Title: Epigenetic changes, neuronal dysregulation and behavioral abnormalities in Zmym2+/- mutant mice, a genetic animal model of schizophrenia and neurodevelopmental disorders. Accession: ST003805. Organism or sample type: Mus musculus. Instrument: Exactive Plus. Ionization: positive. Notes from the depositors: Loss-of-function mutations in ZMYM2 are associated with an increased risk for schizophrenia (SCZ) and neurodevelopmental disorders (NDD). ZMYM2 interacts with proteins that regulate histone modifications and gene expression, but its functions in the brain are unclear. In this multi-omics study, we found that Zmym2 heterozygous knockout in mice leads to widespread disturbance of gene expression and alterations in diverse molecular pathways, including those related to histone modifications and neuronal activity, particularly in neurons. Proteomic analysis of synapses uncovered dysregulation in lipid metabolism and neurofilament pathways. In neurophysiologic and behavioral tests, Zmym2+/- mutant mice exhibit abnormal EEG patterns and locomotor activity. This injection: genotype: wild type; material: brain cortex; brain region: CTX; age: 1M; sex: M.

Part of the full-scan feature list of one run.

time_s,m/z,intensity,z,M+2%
288,407.277,7.0e4,-,-
288,337.201,4.2e5,1,-
288,588.411,2.6e5,1,-
288,648.468,2.5e5,1,-
288,632.437,2.3e5,1,-
288,692.494,1.6e5,-,-
288,554.288,1.2e5,-,-
288,732.547,9.0e4,1,-
288,351.180,8.6e4,-,-
288,384.311,6.5e5,1,-
288,516.390,6.4e5,1,9
288,556.442,5.6e5,1,6
288,275.258,5.3e5,1,-
288,600.468,3.8e5,1,-
288,363.310,3.4e5,1,-
288,604.442,3.4e5,1,9
288,561.419,1.6e5,-,-
288,411.311,1.3e5,-,-
288,523.246,1.3e5,-,-
288,385.295,1.2e5,-,-
288,292.284,9.5e4,-,-
288,245.132,7.3e4,-,-
288,312.362,5.8e5,1,-
288,336.311,4.7e5,1,-
288,528.311,8.9e4,1,-
289,380.337,7.2e5,1,-
289,319.284,5.1e5,1,-
289,335.256,1.4e5,1,-
289,693.498,8.3e4,-,-
289,327.290,5.0e5,1,-
289,560.416,4.7e5,-,-
289,544.384,3.5e5,1,-
289,454.293,1.4e5,1,-
289,367.284,1.2e5,-,-
289,407.337,9.5e4,-,-
289,411.172,8.6e4,-,-
289,574.374,7.4e4,-,-
289,377.267,8.8e4,-,-
289,355.285,1.8e5,-,-
289,295.263,1.5e5,-,-
290,367.245,2.6e5,-,-
290,327.253,2.4e5,1,-
290,500.358,4.1e5,1,-
290,305.248,8.7e4,-,-
290,372.311,8.5e4,-,-
290,399.358,6.4e5,1,-
290,456.332,5.1e5,1,-
290,369.300,4.6e5,1,-
290,421.341,2.1e5,1,-
291,351.290,2.7e5,1,-
291,242.248,1.3e5,-,-
291,286.274,1.1e5,-,-
291,344.316,1.4e5,-,-
291,333.279,1.3e5,1,-
291,412.305,3.1e5,1,-
292,370.332,1.8e5,1,-
292,546.356,1.2e5,1,-
292,353.306,2.1e5,1,-
293,358.241,2.5e5,1,-
293,557.489,2.0e5,1,-
293,340.321,1.4e5,1,-
293,298.347,7.3e4,-,-
294,410.374,5.6e5,1,-
294,400.379,2.1e5,1,-
294,383.363,2.9e5,1,-
294,335.294,2.1e5,1,-
295,237.221,1.4e5,1,-
295,597.283,7.4e4,-,-
295,603.300,2.1e5,1,-
295,324.290,1.1e5,-,-
295,388.394,1.1e5,1,-
295,415.362,7.4e4,-,-
295,374.363,5.2e5,1,-
295,586.309,1.1e5,1,-
296,272.259,1.4e5,-,-
296,580.293,1.3e5,-,-
296,434.312,1.3e5,-,-
296,376.282,1.1e5,-,-
296,300.290,3.0e5,1,-
296,369.384,2.8e5,1,-
296,308.295,2.0e5,1,-
296,402.216,8.5e4,-,-
296,322.272,7.2e4,-,-
296,384.384,1.1e5,-,-
296,386.363,8.2e4,-,-
296,476.275,7.3e4,-,-
297,408.345,8.4e4,-,-
297,372.290,7.8e4,-,-
297,351.251,2.7e5,-,-
297,325.274,1.2e5,-,-
297,464.359,3.0e5,1,-
297,357.300,2.9e5,1,-
297,346.295,2.8e5,1,30
297,343.285,2.7e5,1,-
297,344.352,2.7e5,1,-
297,329.269,2.5e5,1,-
297,315.253,2.0e5,1,-
297,280.264,9.7e4,-,-
297,528.309,7.4e4,-,-
298,594.377,7.1e4,-,-
298,546.357,1.5e5,1,-
298,270.315,1.3e5,-,-
298,544.338,2.8e5,-,-
298,430.390,2.7e5,1,-
298,360.311,1.1e5,1,-
299,409.332,1.2e5,-,-
299,366.299,9.1e4,-,-
300,480.309,5.7e5,1,-
300,471.388,7.7e4,-,-
300,434.348,2.8e5,-,-
300,223.064,1.1e5,-,-
300,307.263,7.8e4,-,-
300,403.306,7.9e5,1,-
300,299.258,6.4e5,1,-
300,461.359,5.3e5,1,-
300,425.288,4.3e5,1,-
300,552.333,2.8e5,1,-
300,400.379,1.6e5,1,-
300,348.311,1.6e5,-,-
300,334.295,1.6e5,-,-
300,451.325,1.0e5,-,-
300,355.225,8.0e4,-,-
301,433.295,2.7e5,1,-
301,392.314,1.7e5,1,-
301,614.485,1.2e5,1,-
301,450.321,3.0e5,-,-
301,425.266,2.0e5,1,-
301,377.324,1.7e5,-,-
301,570.458,1.6e5,1,-
301,311.295,7.6e4,-,-
301,658.511,8.7e4,1,-
302,376.319,6.1e5,-,-
302,443.244,1.2e5,-,-
302,379.284,3.1e5,1,-
302,438.289,1.3e5,-,-
302,396.310,1.1e5,-,-
302,410.325,1.1e5,-,-
302,646.552,7.4e4,1,-
302,412.390,7.4e4,-,-
303,330.300,9.9e4,-,-
303,367.321,1.2e5,-,-
303,372.384,9.3e4,-,-
304,510.356,3.8e5,1,-
304,416.337,1.3e5,-,-
304,349.271,1.2e5,1,-
304,296.921,8.6e4,-,-
305,341.305,4.6e5,1,-
305,371.102,3.8e5,1,16
305,322.272,3.3e5,1,-
305,327.290,2.9e5,1,-
305,526.432,2.5e5,1,-
305,289.274,2.3e5,1,12
305,572.371,1.6e5,1,-
305,309.279,1.2e5,1,-
305,358.332,1.1e5,1,-
305,439.382,1.1e5,-,-
305,482.406,3.5e5,1,-
305,311.256,2.6e5,1,-
305,455.277,9.1e4,-,-
305,394.353,3.2e5,1,-
306,544.338,5.1e5,1,-
306,431.280,9.5e4,-,-
306,524.362,4.6e5,1,-
306,438.379,4.4e5,-,-
306,350.327,2.7e5,-,-
306,369.300,2.4e5,1,-
306,400.342,1.9e5,1,-
306,476.395,1.7e5,1,-
306,388.343,1.7e5,1,-
306,487.304,9.8e4,1,-
306,530.325,6.1e5,1,6
306,480.309,5.8e5,1,-
306,432.369,2.5e5,1,-
306,333.300,1.9e5,1,-
307,347.295,1.4e5,1,-
307,377.267,8.8e4,-,-
307,383.316,5.9e5,1,-
307,365.305,2.9e5,1,-
307,405.298,1.7e5,1,-
307,435.310,9.5e4,-,-
307,320.259,8.4e4,-,-
307,278.246,5.7e5,1,-
307,348.275,2.4e5,-,-
308,491.329,1.8e5,1,-
308,469.346,9.2e4,-,-
308,287.306,8.0e4,-,-
308,298.042,7.3e4,-,-
308,354.337,7.0e5,1,-
308,450.158,1.4e5,-,-
308,457.293,1.0e5,-,-
308,480.158,2.4e5,1,23
308,297.083,2.0e5,-,-
309,463.131,4.5e5,1,23
309,223.064,1.4e5,-,-
309,494.173,8.7e4,1,-
309,445.120,1.5e5,-,-
311,333.279,7.6e4,-,-
311,270.279,1.7e5,1,-
311,427.304,8.6e4,-,-
311,282.905,8.0e4,-,-
